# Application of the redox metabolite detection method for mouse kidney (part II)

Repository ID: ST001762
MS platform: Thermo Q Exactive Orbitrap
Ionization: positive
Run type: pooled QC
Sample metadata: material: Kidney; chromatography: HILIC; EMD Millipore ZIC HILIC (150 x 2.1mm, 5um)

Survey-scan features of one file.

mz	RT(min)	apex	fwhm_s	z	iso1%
217.028	12.17	6.1e4	20	-	-
367.927	12.17	5.7e4	24	-	-
442.960	12.17	5.5e4	9	-	-
476.935	12.17	5.5e4	17	-	-
521.904	12.17	5.3e4	17	-	-
212.165	12.17	4.8e4	61	-	-
245.961	12.17	4.7e4	22	-	-
679.900	12.17	4.6e4	13	-	-
327.078	12.17	3.8e4	13	-	-
138.091	12.17	3.5e4	13	-	-
564.889	12.17	3.4e4	11	-	-
165.091	12.17	3.1e4	9	-	-
234.077	12.20	3.3e5	30	-	-
261.121	12.20	1.3e5	39	-	-
343.912	12.20	1.2e5	28	-	-
301.956	12.20	9.5e4	30	-	-
498.917	12.20	8.2e4	22	-	-
640.046	12.20	4.9e4	17	-	-
301.152	12.20	4.8e4	17	-	-
361.923	12.20	4.6e4	26	-	-
206.152	12.20	4.3e4	20	-	-
396.916	12.20	4.2e4	33	-	-
281.921	12.20	3.9e4	30	-	-
170.118	12.20	3.8e4	39	-	-
486.064	12.20	3.7e4	13	-	-
213.185	12.20	3.2e4	20	-	-
132.077	12.24	1.6e5	7	-	-
203.053	12.24	1.4e5	7	-	-
278.975	12.24	1.3e5	24	-	-
464.082	12.24	1.3e5	13	-	-
375.224	12.24	6.5e4	15	-	-
606.085	12.24	5.7e4	13	-	-
202.069	12.24	5.6e4	17	-	-
273.254	12.24	3.0e4	11	-	-
167.154	12.24	2.9e4	26	-	-
193.122	12.28	3.4e4	9	-	-
206.067	12.31	4.1e4	35	-	-
230.175	12.31	4.0e4	52	-	-
169.086	12.31	3.3e4	50	-	-
116.107	12.35	5.7e4	52	-	-
288.196	12.35	4.4e4	20	-	-
118.069	12.35	3.4e4	26	-	-
234.134	12.35	3.4e4	13	-	-
539.164	12.35	3.3e4	13	-	-
217.107	12.35	3.2e4	13	-	-
327.078	12.35	3.1e4	11	-	-
621.068	12.35	2.9e4	11	-	-
429.198	12.38	5.0e4	17	-	-
406.146	12.38	4.9e4	13	-	-
411.188	12.38	4.8e4	13	-	-
149.060	12.38	4.3e4	15	-	-
116.002	12.38	4.2e4	9	-	-
220.178	12.38	3.6e4	31	-	-
117.102	12.38	3.6e4	33	-	-
121.065	12.38	3.6e4	52	-	-
109.101	12.38	3.5e4	13	-	-
204.088	12.38	3.1e4	9	-	-
308.279	12.38	3.0e4	13	-	-
742.202	12.42	6.1e4	13	-	-
277.180	12.42	5.1e4	11	-	-
198.113	12.42	5.1e4	107	-	-
215.164	12.42	3.8e4	22	-	-
238.898	12.42	3.6e4	26	-	-
179.991	12.42	3.1e4	20	-	-
156.102	12.42	2.9e4	24	-	-
627.201	12.46	1.1e5	17	-	-
371.605	12.46	4.0e4	13	-	-
201.973	12.49	3.0e4	22	-	-
112.087	12.53	8.7e4	44	-	-
239.128	12.53	6.1e4	102	-	-
344.892	12.53	5.0e4	157	-	-
304.899	12.53	4.0e4	176	-	-
181.122	12.53	3.9e4	65	-	-
330.337	12.53	3.7e4	15	-	-
165.091	12.53	3.3e4	11	-	-
107.070	12.53	3.0e4	9	-	-
250.892	12.57	4.0e4	13	-	-
340.883	12.57	3.4e4	15	-	-
521.382	12.57	3.4e4	13	-	-
168.138	12.57	3.2e4	28	-	-
360.362	12.57	3.1e4	22	-	-
217.950	12.57	3.0e4	13	-	-
341.003	12.60	6.9e4	15	-	-
342.170	12.60	5.1e4	107	-	-
226.904	12.60	4.2e4	63	-	-
158.913	12.60	3.9e4	20	-	-
147.080	12.60	3.8e4	22	-	-
223.097	12.60	3.8e4	26	-	-
362.985	12.60	3.7e4	9	-	-
457.158	12.60	3.3e4	17	-	-
152.071	12.60	3.3e4	15	-	-
131.086	12.60	3.3e4	26	-	-
170.118	12.60	3.2e4	11	-	-
218.936	12.60	3.2e4	17	-	-
422.868	12.60	3.2e4	13	-	-
266.915	12.60	2.9e4	22	-	-
732.378	12.64	2.7e5	24	-	-
732.461	12.64	2.4e5	28	-	-
798.775	12.64	2.3e5	26	-	-
202.069	12.64	4.2e4	24	-	-
230.175	12.64	3.8e4	15	-	-
418.893	12.64	3.4e4	15	-	-
222.921	12.64	3.2e4	17	-	-
237.170	12.64	3.0e4	9	-	-
799.140	12.68	2.2e5	28	-	-
676.196	12.68	6.0e4	13	-	-
252.123	12.68	3.9e4	17	-	-
489.398	12.68	3.7e4	57	-	-
138.091	12.68	3.6e4	26	-	-
125.038	12.68	3.1e4	9	-	-
732.294	12.71	1.7e5	35	3	91
798.684	12.71	1.3e5	28	-	-
810.873	12.71	9.2e4	24	-	-
878.952	12.71	9.0e4	15	-	-
164.128	12.71	7.1e4	50	-	-
148.060	12.71	6.3e4	13	-	-
147.076	12.71	5.3e4	13	-	-
976.168	12.71	5.0e4	11	-	-
162.076	12.71	4.9e4	48	-	-
685.204	12.71	3.6e4	26	-	-
798.957	12.75	3.4e5	28	-	-
732.545	12.75	2.2e5	17	-	-
732.712	12.75	1.6e5	11	-	-
878.752	12.75	9.3e4	17	-	-
163.108	12.75	9.1e4	24	-	-
581.042	12.75	8.5e4	17	-	-
186.912	12.75	7.8e4	98	-	-
976.280	12.75	6.9e4	11	-	-
640.972	12.75	6.9e4	17	-	-
343.074	12.75	5.3e4	11	-	-
176.924	12.75	5.0e4	102	-	-
178.036	12.75	4.8e4	13	-	-
244.191	12.75	4.3e4	35	-	-
254.175	12.75	4.0e4	15	-	-
612.182	12.75	3.6e4	33	-	-
625.007	12.78	2.7e5	15	1	21
799.048	12.78	2.5e5	28	-	-
810.508	12.78	1.5e5	33	-	-
799.231	12.78	1.4e5	20	-	-
646.989	12.78	1.0e5	15	-	-
422.036	12.78	8.7e4	15	-	-
618.989	12.78	7.0e4	15	-	-
799.321	12.78	5.8e4	24	-	-
879.052	12.78	4.8e4	13	-	-
662.953	12.78	4.5e4	13	-	-
322.295	12.78	3.7e4	13	-	-
250.086	12.78	3.4e4	13	-	-
743.216	12.82	8.9e4	31	-	-
154.086	12.82	4.8e4	9	-	-
163.112	12.82	3.7e4	59	-	-
175.112	12.82	3.7e4	13	-	-
106.086	12.82	3.6e4	9	-	-
223.096	12.82	3.2e4	13	-	-
810.782	12.86	1.4e5	20	-	-
878.851	12.86	5.2e4	9	-	-
330.337	12.86	4.1e4	15	-	-
213.185	12.86	3.5e4	22	-	-
109.101	12.86	3.5e4	41	-	-
810.689	12.89	2.0e5	28	-	-
810.416	12.89	1.9e5	17	-	-
742.965	12.89	1.3e5	20	2	58
878.652	12.89	9.7e4	26	-	-
810.326	12.89	8.0e4	15	-	-
732.878	12.89	5.3e4	9	-	-
168.138	12.89	3.8e4	15	-	-
229.216	12.89	3.4e4	11	-	-
173.154	12.89	3.3e4	13	-	-
191.139	12.93	3.2e5	22	-	-
810.599	12.93	1.9e5	28	-	-
743.049	12.93	1.5e5	22	-	-
115.087	12.93	1.3e5	22	-	-
743.132	12.93	1.3e5	15	-	-
743.385	12.93	9.2e4	9	-	-
180.102	12.93	5.6e4	122	-	-
758.222	12.93	4.5e4	11	-	-
517.430	12.93	4.4e4	74	-	-
149.060	12.93	4.2e4	24	-	-
183.138	12.93	3.9e4	89	-	-
294.206	12.93	3.3e4	9	-	-
374.063	12.93	3.2e4	11	-	-
90.091	12.97	4.4e4	120	-	-
976.168	12.97	4.0e4	9	-	-
215.164	12.97	3.8e4	22	-	-
338.342	12.97	3.8e4	22	-	-
111.117	12.97	3.7e4	61	-	-
234.134	12.97	3.4e4	28	-	-
252.123	12.97	3.2e4	17	-	-
116.002	12.97	2.9e4	17	-	-
198.906	13.00	6.3e4	111	-	-
157.086	13.00	3.4e4	35	-	-
103.956	13.00	3.1e4	13	-	-
318.901	13.04	5.5e4	103	-	-
130.050	13.04	4.9e4	28	-	-
177.124	13.04	4.4e4	13	-	-
203.007	13.04	3.7e4	52	-	-
347.229	13.08	1.8e5	20	-	-
810.326	13.08	7.4e4	9	-	-
357.225	13.08	5.0e4	13	-	-
206.067	13.08	4.3e4	31	-	-
289.150	13.08	3.6e4	20	-	-
368.425	13.08	3.2e4	31	-	-
340.882	13.11	4.1e4	142	-	-
120.972	13.15	1.1e5	424	-	-
400.888	13.15	7.1e4	130	-	-
130.933	13.15	6.7e4	348	-	-
758.222	13.15	5.4e4	11	-	-
226.159	13.15	4.8e4	28	-	-
238.898	13.15	4.4e4	61	-	-
275.208	13.15	3.7e4	20	-	-
121.966	13.15	3.6e4	17	-	-
173.154	13.15	3.5e4	15	-	-
247.227	13.15	3.4e4	22	-	-
221.074	13.15	3.2e4	22	-	-
246.922	13.15	3.2e4	11	-	-
91.054	13.15	3.1e4	20	-	-
187.144	13.15	3.0e4	11	-	-
151.626	13.18	5.3e4	20	-	-
254.175	13.18	4.2e4	20	-	-
251.047	13.18	3.5e4	22	-	-
156.102	13.18	3.4e4	57	-	-
305.251	13.18	3.2e4	22	-	-
369.250	13.22	1.2e5	26	-	-
170.118	13.22	4.5e4	50	-	-
374.063	13.22	4.0e4	44	-	-
159.149	13.22	3.7e4	15	-	-
168.138	13.22	3.7e4	11	-	-
322.295	13.22	3.4e4	41	-	-
107.070	13.22	3.0e4	15	-	-
280.105	13.26	5.7e4	126	-	-
213.185	13.26	3.4e4	22	-	-
175.112	13.26	3.3e4	13	-	-
133.101	13.26	3.2e4	31	-	-
438.841	13.26	3.0e4	22	-	-
220.920	13.29	7.9e4	204	-	-
732.460	13.29	4.6e4	13	-	-
405.300	13.29	3.8e4	92	-	-
124.041	13.29	3.4e4	20	-	-
179.128	13.29	3.0e4	20	-	-
189.135	13.33	7.5e4	22	-	-
140.959	13.33	5.9e4	112	-	-
358.253	13.33	3.1e4	9	-	-
257.247	13.33	3.1e4	13	-	-
322.910	13.37	9.4e4	135	-	-
327.078	13.40	3.5e4	13	-	-
357.250	13.44	1.5e5	28	-	-
156.138	13.44	4.0e4	50	-	-
109.101	13.44	3.3e4	11	-	-
685.203	13.44	3.3e4	13	-	-
187.144	13.44	3.3e4	9	-	-
220.182	13.44	3.2e4	9	-	-
203.007	13.44	3.0e4	26	-	-
258.110	13.48	7.8e4	20	-	-
144.102	13.48	4.3e4	26	-	-
187.133	13.48	2.9e4	13	-	-
329.218	13.51	6.1e4	20	-	-
261.192	13.51	4.7e4	20	-	-
138.091	13.51	3.9e4	57	-	-
274.910	13.55	7.6e4	103	-	-
319.161	13.55	6.4e4	31	-	-
448.350	13.55	3.2e4	17	-	-
321.914	13.55	3.1e4	20	-	-
91.054	13.55	2.9e4	15	-	-
226.904	13.58	3.5e4	15	-	-
193.122	13.58	3.5e4	20	-	-
120.024	13.58	3.2e4	15	-	-
106.086	13.58	3.0e4	35	-	-
266.914	13.62	5.2e4	86	-	-
218.936	13.62	4.3e4	65	-	-
179.064	13.62	4.1e4	20	-	-
234.149	13.62	3.7e4	9	-	-
222.112	13.62	3.4e4	47	-	-
116.107	13.62	3.4e4	15	-	-
204.123	13.62	3.3e4	11	-	-
234.134	13.62	3.1e4	11	-	-
347.142	13.66	8.7e4	24	-	-
372.066	13.66	4.0e4	37	-	-
252.123	13.66	3.9e4	24	-	-
758.221	13.66	3.5e4	26	-	-
612.182	13.66	3.5e4	28	-	-
173.154	13.66	3.2e4	9	-	-
325.160	13.69	2.5e5	22	-	-
487.214	13.69	3.7e4	17	-	-
122.006	13.73	8.1e4	313	-	-
244.933	13.73	7.9e4	179	-	-
236.897	13.73	6.6e4	207	-	-
338.342	13.73	5.0e4	72	-	-
294.206	13.73	3.8e4	17	-	-
685.204	13.73	3.4e4	13	-	-
250.892	13.77	3.9e4	224	-	-
150.027	13.77	3.2e4	13	-	-
175.119	13.77	3.2e4	13	-	-
539.163	13.77	3.0e4	20	-	-
396.916	13.80	5.8e4	115	-	-
197.017	13.80	3.9e4	26	-	-
438.842	13.80	3.6e4	28	-	-
118.069	13.80	3.4e4	68	-	-
340.916	13.80	3.2e4	15	-	-
173.137	13.80	3.2e4	15	-	-
206.067	13.84	3.6e4	17	-	-
157.170	13.84	3.3e4	31	-	-
991.618	13.88	6.4e4	11	-	-
155.990	13.88	3.5e4	26	-	-
235.206	13.88	3.3e4	22	-	-
714.561	13.91	1.3e5	19	-	-
178.903	13.91	4.9e4	233	-	-
198.113	13.91	4.5e4	398	-	-
185.117	13.91	4.4e4	63	-	-
260.912	13.91	4.4e4	106	-	-
217.107	13.91	3.2e4	13	-	-
154.948	13.95	6.3e4	333	-	-
302.869	13.95	3.3e4	22	-	-
779.702	13.98	5.4e4	20	-	-
237.169	13.98	4.6e4	367	-	-
779.427	14.02	6.0e4	10	-	-
224.186	14.02	3.3e4	12	-	-
203.143	14.02	3.1e4	16	-	-
659.903	14.05	9.0e4	6	-	-
991.930	14.05	8.8e4	19	-	-
991.805	14.05	5.9e4	40	-	-
103.956	14.05	3.4e4	8	-	-
714.727	14.07	1.6e5	17	-	-
714.643	14.07	1.4e5	32	-	-
714.811	14.07	1.1e5	27	-	-
933.522	14.07	1.1e5	10	-	-
705.140	14.07	8.0e4	19	-	-
231.069	14.07	6.6e4	26	-	-
881.719	14.07	5.9e4	27	-	-
715.144	14.07	4.9e4	13	-	-
793.543	14.07	4.9e4	15	-	-
220.182	14.07	4.4e4	63	-	-
307.161	14.07	4.0e4	30	-	-
201.160	14.07	3.4e4	91	-	-
457.158	14.07	3.2e4	32	-	-
230.140	14.07	3.1e4	15	-	-
160.076	14.10	1.9e5	53	-	-
177.102	14.10	7.6e4	53	-	-
991.680	14.10	6.3e4	22	-	-
129.102	14.10	6.2e4	27	-	-
659.671	14.10	4.7e4	13	-	-
209.075	14.10	4.4e4	19	-	-
225.148	14.10	3.6e4	29	-	-
199.123	14.10	3.1e4	16	-	-
169.095	14.12	1.8e5	17	-	-
155.127	14.12	1.8e5	20	-	-
933.701	14.12	6.4e4	4	-	-
225.052	14.12	6.2e4	19	-	-
202.069	14.12	5.1e4	102	-	-
84.081	14.12	3.9e4	15	-	-
340.916	14.12	3.5e4	7	-	-
106.086	14.12	3.5e4	347	-	-
133.101	14.12	3.4e4	36	-	-
284.149	14.12	3.3e4	10	-	-
117.102	14.12	3.1e4	58	-	-
176.924	14.12	3.0e4	29	-	-
260.172	14.15	1.2e5	22	-	-
714.477	14.15	5.7e4	28	2	113
355.155	14.15	5.6e4	96	-	-
184.920	14.15	4.3e4	234	-	-
448.350	14.15	3.8e4	59	-	-
123.081	14.15	3.8e4	10	-	-
164.136	14.15	3.0e4	36	-	-
191.077	14.17	1.5e5	22	-	-
991.866	14.17	1.0e5	13	-	-
933.229	14.17	6.2e4	25	-	-
933.638	14.17	4.1e4	31	-	-
137.103	14.17	4.0e4	18	-	-
517.429	14.17	3.8e4	24	-	-
226.086	14.17	3.6e4	13	-	-
187.144	14.17	3.0e4	26	-	-
297.041	14.20	3.5e4	12	-	-
933.405	14.22	1.1e5	17	-	-
353.121	14.22	4.6e4	80	-	-
168.138	14.22	3.4e4	76	-	-
714.894	14.25	8.3e4	10	-	-
715.061	14.25	4.6e4	18	-	-
991.555	14.27	8.9e4	10	-	-
705.223	14.30	1.0e5	22	-	-
705.390	14.30	6.7e4	18	-	-
155.982	14.30	2.9e4	9	-	-
933.347	14.32	8.8e4	9	-	-
121.101	14.32	3.8e4	25	-	-
991.614	14.35	8.7e4	22	-	-
436.342	14.35	4.6e4	223	-	-
685.203	14.35	3.7e4	40	-	-
327.078	14.35	3.5e4	82	-	-
204.123	14.35	3.1e4	32	-	-
200.128	14.35	3.1e4	217	-	-
174.992	14.37	3.3e4	102	-	-
933.289	14.39	8.0e4	18	-	-
230.175	14.39	4.8e4	445	-	-
142.086	14.39	4.4e4	323	-	-
224.186	14.39	3.2e4	15	-	-
258.857	14.42	3.4e4	15	-	-
933.582	14.44	7.6e4	6	-	-
318.901	14.44	4.3e4	129	-	-
235.154	14.44	3.8e4	30	-	-
251.047	14.47	3.4e4	160	-	-
152.017	14.47	3.3e4	60	-	-
128.071	14.49	3.9e4	334	-	-
125.060	14.49	3.3e4	204	-	-
